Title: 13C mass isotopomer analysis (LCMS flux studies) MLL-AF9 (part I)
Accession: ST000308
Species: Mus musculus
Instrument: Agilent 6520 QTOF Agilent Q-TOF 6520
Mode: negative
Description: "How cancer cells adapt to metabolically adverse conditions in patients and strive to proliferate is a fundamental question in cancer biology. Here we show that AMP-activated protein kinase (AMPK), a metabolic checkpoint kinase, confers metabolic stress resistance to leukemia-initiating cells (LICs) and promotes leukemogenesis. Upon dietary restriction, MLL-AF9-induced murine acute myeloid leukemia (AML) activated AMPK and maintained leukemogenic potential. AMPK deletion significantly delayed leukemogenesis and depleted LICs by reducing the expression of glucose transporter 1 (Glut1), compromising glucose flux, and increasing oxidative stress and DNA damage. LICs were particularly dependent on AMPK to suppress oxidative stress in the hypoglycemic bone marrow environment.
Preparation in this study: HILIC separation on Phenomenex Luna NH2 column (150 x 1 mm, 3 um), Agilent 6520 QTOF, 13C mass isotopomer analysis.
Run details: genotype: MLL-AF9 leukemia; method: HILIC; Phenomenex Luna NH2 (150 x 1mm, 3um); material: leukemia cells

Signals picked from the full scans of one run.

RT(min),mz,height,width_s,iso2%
8.09,225.087,1.2e3,12,-
8.11,154.946,1.2e3,17,-
8.14,578.498,5.3e3,77,-
8.14,582.510,2.8e3,55,-
8.14,788.533,1.5e3,51,-
8.16,600.236,1.3e3,39,-
8.18,828.591,5.7e3,176,-
8.19,536.503,4.1e3,57,-
8.19,580.504,3.5e3,78,-
8.21,777.573,4.6e3,94,-
8.21,466.154,1.2e3,7,-
8.23,852.609,2.9e3,82,-
8.23,193.054,1.2e3,9,-
8.24,676.456,4.5e3,39,-
8.24,600.500,2.5e3,75,-
8.24,584.517,1.4e3,57,-
8.24,675.468,1.3e3,38,-
8.28,581.507,1.9e3,74,-
8.29,830.577,2.9e3,119,-
8.29,760.504,2.4e3,84,-
8.29,121.029,1.4e3,78,-
8.31,465.153,3.5e3,29,-
8.31,579.501,3.0e3,75,-
8.31,537.507,1.8e3,52,-
8.31,751.560,1.2e3,25,-
8.33,599.500,5.3e3,62,-
8.33,829.575,3.0e3,67,-
8.33,650.464,1.7e3,43,-
8.34,597.528,5.1e3,55,-
8.34,795.540,1.4e3,46,-
8.36,944.513,1.2e3,73,-
8.38,598.507,2.7e3,106,-
8.38,766.532,2.4e3,94,-
8.38,629.278,1.3e3,44,-
8.38,326.032,1.2e3,8,-
8.39,171.138,2.3e3,92,-
8.39,203.100,2.1e3,18,-
8.39,768.535,1.4e3,44,-
8.39,302.055,1.2e3,31,-
8.39,523.108,1.2e3,41,-
8.41,839.408,2.6e3,8,-
8.41,820.549,1.9e3,11,-
8.41,839.536,1.3e3,12,-
8.41,126.018,1.2e3,21,-
8.44,820.630,1.4e3,11,-
8.44,581.073,1.2e3,64,-
8.46,943.511,2.0e3,67,-
8.46,189.040,1.7e3,22,-
8.46,912.586,1.5e3,21,-
8.46,844.573,1.3e3,43,-
8.48,784.512,5.0e3,107,-
8.48,762.522,1.7e3,20,-
8.48,345.093,1.7e3,29,-
8.48,152.997,1.2e3,10,-
8.48,686.609,1.2e3,9,-
8.49,582.257,1.8e3,20,36
8.49,176.043,1.3e3,29,-
8.49,822.562,1.3e3,10,-
8.49,466.156,1.2e3,14,-
8.49,371.076,1.2e3,13,-
8.51,285.098,3.2e3,184,-
8.51,437.266,3.2e3,18,-
8.51,546.278,1.4e3,18,-
8.53,212.023,3.0e3,35,-
8.54,160.060,1.8e3,42,-
8.56,510.315,2.5e3,16,-
8.58,172.061,1.6e3,50,-
8.58,329.091,1.5e3,56,-
8.59,871.682,1.4e3,40,-
8.59,199.169,1.2e3,78,-
8.63,889.617,3.4e3,31,-
8.63,522.281,3.1e3,20,-
8.63,864.558,2.0e3,21,-
8.63,345.088,1.7e3,8,-
8.63,655.341,1.3e3,43,-
8.64,538.313,1.6e3,20,-
8.64,682.575,1.4e3,40,-
8.66,205.017,5.7e3,42,-
8.66,227.065,2.2e3,36,-
8.68,218.993,2.1e3,35,-
8.68,371.072,1.7e3,23,-
8.69,256.235,1.2e3,117,-
8.71,313.112,4.5e3,26,-
8.71,829.606,2.9e3,118,-
8.71,890.620,1.6e3,80,-
8.71,829.285,1.5e3,164,-
8.73,174.087,1.8e3,31,-
8.74,109.040,5.6e3,39,-
8.74,203.099,2.1e3,29,-
8.74,822.577,1.3e3,9,-
8.76,520.265,2.6e3,16,-
8.76,260.979,1.2e3,39,-
8.78,782.523,2.3e3,15,-
8.78,509.226,1.4e3,16,-
8.79,728.553,2.2e3,148,-
8.79,864.570,2.2e3,29,-
8.83,131.079,2.1e3,25,-
8.83,176.045,1.3e3,12,-
8.84,838.529,2.9e3,16,-
8.84,820.586,1.3e3,6,-
8.84,619.429,1.2e3,14,-
8.86,219.104,2.5e3,45,-
8.86,711.319,1.8e3,56,-
8.86,789.592,1.3e3,32,-
8.86,767.540,1.2e3,33,-
8.88,871.685,1.8e3,10,-
8.89,821.553,1.5e3,11,-
8.89,443.238,1.3e3,6,-
8.89,822.575,1.2e3,11,-
8.89,893.494,1.2e3,117,-
8.91,792.538,1.9e3,7,-
8.91,840.404,1.6e3,54,-
8.94,496.266,5.4e3,20,-
8.94,289.058,2.0e3,68,-
8.94,842.580,1.2e3,36,-
8.96,365.134,4.5e3,27,-
8.96,227.200,1.3e3,109,-
8.98,130.044,2.4e3,48,-
8.99,466.153,1.7e3,34,-
9.01,782.537,1.9e3,13,-
9.01,129.089,1.4e3,7,-
9.01,820.617,1.4e3,30,-
9.03,502.098,1.5e3,25,-
9.03,359.119,1.4e3,36,-
9.03,254.079,1.2e3,54,-
9.04,864.566,1.8e3,11,-
9.04,808.549,1.4e3,20,-
9.04,194.039,1.2e3,9,-
9.06,368.245,1.4e3,29,-
9.08,130.992,1.4e3,110,-
9.09,322.078,1.9e3,30,-
9.09,581.072,1.6e3,32,-
9.11,350.107,1.7e3,20,-
9.13,194.036,1.7e3,5,-
9.13,729.560,1.2e3,79,-
9.14,345.095,1.8e3,10,-
9.14,821.554,1.3e3,11,-
9.16,235.180,2.4e3,126,-
9.16,129.087,1.6e3,8,-
9.18,659.512,1.3e3,53,-
9.18,423.093,1.2e3,37,-
9.18,230.113,1.2e3,21,-
9.18,400.053,1.2e3,17,-
9.19,178.050,5.0e3,40,-
9.19,219.098,3.2e3,6,-
9.19,193.045,1.7e3,18,-
9.21,134.060,1.9e3,48,-
9.23,767.552,1.2e3,20,-
9.26,846.655,5.2e3,165,-
9.28,509.225,1.6e3,26,-
9.28,195.808,1.5e3,19,-
9.28,199.166,1.2e3,15,-
9.29,129.090,1.9e3,30,-
9.33,806.565,4.3e3,141,-
9.33,782.546,1.9e3,20,-
9.34,889.614,2.4e3,63,-
9.34,864.561,2.0e3,40,-
9.36,839.399,4.9e3,48,-
9.36,465.149,3.2e3,5,-
9.36,571.496,1.4e3,90,-
9.36,697.173,1.3e3,49,-
9.38,95.025,3.0e3,27,-
9.38,70.030,2.5e3,30,-
9.38,194.038,2.1e3,15,-
9.38,599.234,1.5e3,14,-
9.39,191.001,1.9e3,26,-
9.39,176.047,1.8e3,41,-
9.41,164.037,2.2e3,36,-
9.41,189.084,1.2e3,34,-
9.43,805.569,4.3e3,185,-
9.43,768.535,1.4e3,37,-
9.44,256.059,2.1e3,23,-
9.44,188.074,1.4e3,10,-
9.44,130.043,1.3e3,7,-
9.46,249.033,5.1e3,7,-
9.46,210.999,2.1e3,58,-
9.46,868.407,1.7e3,58,-
9.48,747.515,3.9e3,163,-
9.48,822.601,1.3e3,8,-
9.48,249.974,1.2e3,94,-
9.48,871.571,1.2e3,79,-
9.48,185.055,1.2e3,54,-
9.49,465.142,3.5e3,26,-
9.51,789.605,1.2e3,84,-
9.53,274.051,2.2e3,30,-
9.53,443.230,1.9e3,14,-
9.53,782.555,1.4e3,64,-
9.58,347.088,1.5e3,40,-
9.58,329.089,1.2e3,15,-
9.59,283.068,1.4e3,16,-
9.59,347.093,1.2e3,9,-
9.61,503.096,2.2e3,120,-
9.61,695.174,2.1e3,134,-
9.61,807.565,2.0e3,128,-
9.61,466.147,1.3e3,9,-
9.61,116.034,1.3e3,37,-
9.63,636.213,4.3e3,361,-
9.63,445.134,1.8e3,6,-
9.63,850.652,1.2e3,17,-
9.64,194.037,3.2e3,31,-
9.64,171.137,1.9e3,40,-
9.64,750.540,1.2e3,71,-
9.68,581.075,2.1e3,102,-
9.69,219.092,3.8e3,60,-
9.69,713.186,1.9e3,100,-
9.71,173.056,4.7e3,72,-
9.71,391.287,2.0e3,192,-
9.73,444.131,5.4e3,261,-
9.73,155.063,2.1e3,31,-
9.73,263.068,1.6e3,7,-
9.74,345.088,3.0e3,14,-
9.74,111.018,2.5e3,34,-
9.74,271.099,2.1e3,86,-
9.74,864.558,1.6e3,16,-
9.74,176.050,1.4e3,9,-
9.76,502.100,1.9e3,104,-
9.76,749.529,1.9e3,75,-
9.76,256.083,1.8e3,9,-
9.76,838.524,1.5e3,38,-
9.76,331.104,1.4e3,22,-
9.76,155.007,1.3e3,24,-
9.79,637.207,4.8e3,341,-
9.79,289.063,1.9e3,5,-
9.79,616.234,1.4e3,63,-
9.81,580.081,1.7e3,98,-
9.83,344.145,1.5e3,55,-
9.83,785.517,1.3e3,29,-
9.83,773.153,1.3e3,111,-
9.84,515.150,2.5e3,190,-
9.84,763.566,1.6e3,89,-
9.86,350.107,3.3e3,96,-
9.86,443.232,2.2e3,7,-
9.86,227.199,1.3e3,10,-
9.88,501.098,4.1e3,123,-
9.88,218.085,2.0e3,28,-
9.88,697.172,1.4e3,87,-
9.88,671.465,1.3e3,129,-
9.88,674.484,1.3e3,92,-
9.89,748.521,2.0e3,148,-
9.89,713.185,2.0e3,70,-
9.89,218.088,1.9e3,6,-
9.89,330.079,1.5e3,6,-
9.89,160.841,1.4e3,24,-
9.89,850.644,1.2e3,56,-
9.89,808.565,1.2e3,32,-
9.89,517.154,1.2e3,11,-
9.91,289.058,1.8e3,12,-
9.91,176.046,1.7e3,20,-
9.91,466.137,1.7e3,9,-
9.91,188.074,1.5e3,52,-
9.93,762.563,2.7e3,112,-
9.93,388.133,1.7e3,26,-
9.94,619.433,1.8e3,128,-
9.96,849.648,3.1e3,162,-
9.96,114.019,1.4e3,19,-
9.98,689.494,2.1e3,156,-
9.98,111.014,1.5e3,7,-
9.98,257.925,1.2e3,11,-
10.01,359.110,1.3e3,10,-
10.03,850.646,1.4e3,50,-
10.03,193.047,1.2e3,30,-
10.04,522.109,3.4e3,131,-
10.04,399.051,3.4e3,142,-
10.04,889.615,1.7e3,30,-
10.04,276.050,1.5e3,14,-
10.04,822.589,1.4e3,37,-
10.04,432.119,1.4e3,12,-
10.06,599.234,1.6e3,62,-
10.06,256.079,1.5e3,17,-
10.08,445.222,1.3e3,15,-
10.08,205.080,1.3e3,8,-
10.09,766.539,2.1e3,61,-
10.09,217.025,1.2e3,4,-
10.11,445.131,2.1e3,94,-
10.11,111.010,1.2e3,43,-
10.12,272.006,5.5e3,24,-
10.12,140.010,3.9e3,22,-
10.12,388.128,1.7e3,32,-
10.12,330.077,1.5e3,13,-
10.14,847.650,5.7e3,166,-
10.14,776.902,1.4e3,16,-
10.16,765.541,4.1e3,169,-
10.16,872.688,1.8e3,109,-
10.16,304.064,1.4e3,30,-
10.16,598.529,1.3e3,13,-
10.16,716.516,1.2e3,128,-
10.16,583.521,1.2e3,56,-
10.18,143.106,2.3e3,383,-
10.18,271.155,2.0e3,56,-
10.18,796.532,1.8e3,60,-
10.18,155.061,1.4e3,20,-
10.19,772.523,2.2e3,133,-
10.19,334.054,1.7e3,7,-
10.19,330.917,1.7e3,32,-
10.19,822.579,1.3e3,6,-
10.19,176.045,1.2e3,34,-
10.22,740.520,4.7e3,120,-
10.22,332.063,3.8e3,35,-
10.24,326.034,2.5e3,116,-
10.24,208.028,1.3e3,10,-
10.26,134.047,2.2e3,28,-
10.26,296.078,1.3e3,18,-
10.27,820.613,1.3e3,33,-
10.31,263.070,1.9e3,22,-
10.31,822.592,1.5e3,11,-
10.31,864.559,1.4e3,30,-
10.31,715.184,1.2e3,151,-
10.32,423.092,1.9e3,79,49
10.32,389.119,1.8e3,93,-
10.32,171.137,1.8e3,185,-
10.32,773.527,1.2e3,134,-
10.34,195.030,1.2e3,9,-
10.36,276.047,1.4e3,17,-
10.37,383.112,2.8e3,29,-
10.39,515.275,1.3e3,60,-
10.39,797.544,1.2e3,20,-
10.41,579.076,3.5e3,118,-
10.41,289.062,1.7e3,24,-
10.41,769.535,1.5e3,84,-
10.41,390.125,1.3e3,35,-
10.42,504.098,1.2e3,82,-
10.44,261.056,2.4e3,85,-
10.44,678.472,1.8e3,70,-
10.44,208.026,1.4e3,6,-
10.44,777.559,1.3e3,26,-
10.46,345.090,4.5e3,80,-
10.46,871.687,2.6e3,183,-
10.46,523.109,1.6e3,115,-
10.46,195.033,1.5e3,36,-
10.46,517.147,1.4e3,101,-
10.46,267.099,1.3e3,5,-
10.47,688.491,4.5e3,157,-
10.47,263.066,1.7e3,13,-
10.47,793.575,1.4e3,154,-
10.47,598.537,1.3e3,95,-
10.49,306.071,1.3e3,32,-
10.51,329.092,1.7e3,29,-
10.51,211.168,1.5e3,36,-
10.52,715.511,3.8e3,121,-
10.52,744.551,3.6e3,135,-
10.52,396.140,3.5e3,55,-
10.52,466.141,1.4e3,6,-
10.54,327.031,5.1e3,121,-
10.54,582.520,2.3e3,101,-
10.54,445.226,1.2e3,17,-
10.54,136.032,1.2e3,52,-
10.56,723.511,2.5e3,111,-
10.56,432.119,2.0e3,51,-
10.56,171.138,1.9e3,9,-
10.56,822.585,1.3e3,18,-
10.57,235.180,2.1e3,181,-
10.57,347.090,2.1e3,44,-
10.57,288.067,1.8e3,96,-
10.57,215.037,1.7e3,6,-
10.57,316.061,1.5e3,47,-
10.59,465.137,3.6e3,16,-
10.59,332.068,1.8e3,6,-
10.59,195.031,1.6e3,12,-
10.61,722.511,4.7e3,232,-
10.61,580.513,3.0e3,93,-
10.61,388.131,2.4e3,53,-
10.61,401.048,1.9e3,104,-
10.61,770.534,1.6e3,73,-
10.62,274.051,3.5e3,93,-
10.62,331.104,2.4e3,32,-
10.62,293.174,1.2e3,24,-
10.64,222.043,1.3e3,26,-
10.66,578.505,4.1e3,106,-
10.66,796.540,2.7e3,55,-
10.66,821.588,1.2e3,7,-
10.67,768.532,3.2e3,76,-
10.67,248.043,2.2e3,77,-
10.67,745.554,1.8e3,113,-
10.67,317.095,1.4e3,62,-
10.67,276.048,1.4e3,17,-
10.67,584.527,1.3e3,51,-
10.67,400.053,1.2e3,86,-
10.67,250.043,1.2e3,14,-
10.69,330.079,1.8e3,20,-
10.69,217.024,1.3e3,23,-
10.71,307.112,2.1e3,34,-
10.71,304.064,1.5e3,42,-
10.71,271.096,1.4e3,11,-
10.72,217.019,1.6e3,7,-
10.72,208.029,1.3e3,17,-
10.74,289.060,1.6e3,47,-
10.74,205.082,1.2e3,23,-
10.74,290.080,1.2e3,13,-
10.76,465.144,2.9e3,12,-
10.76,256.092,2.3e3,30,-
10.76,285.098,2.2e3,94,-
10.76,329.094,1.7e3,25,-
10.77,775.902,4.4e3,21,-
10.77,758.419,3.6e3,23,-
10.77,151.029,2.2e3,10,-
10.77,208.027,1.3e3,28,-
10.79,239.003,2.0e3,26,-
10.82,757.914,4.6e3,22,-
10.82,215.032,1.7e3,70,-
10.82,923.505,1.5e3,17,-
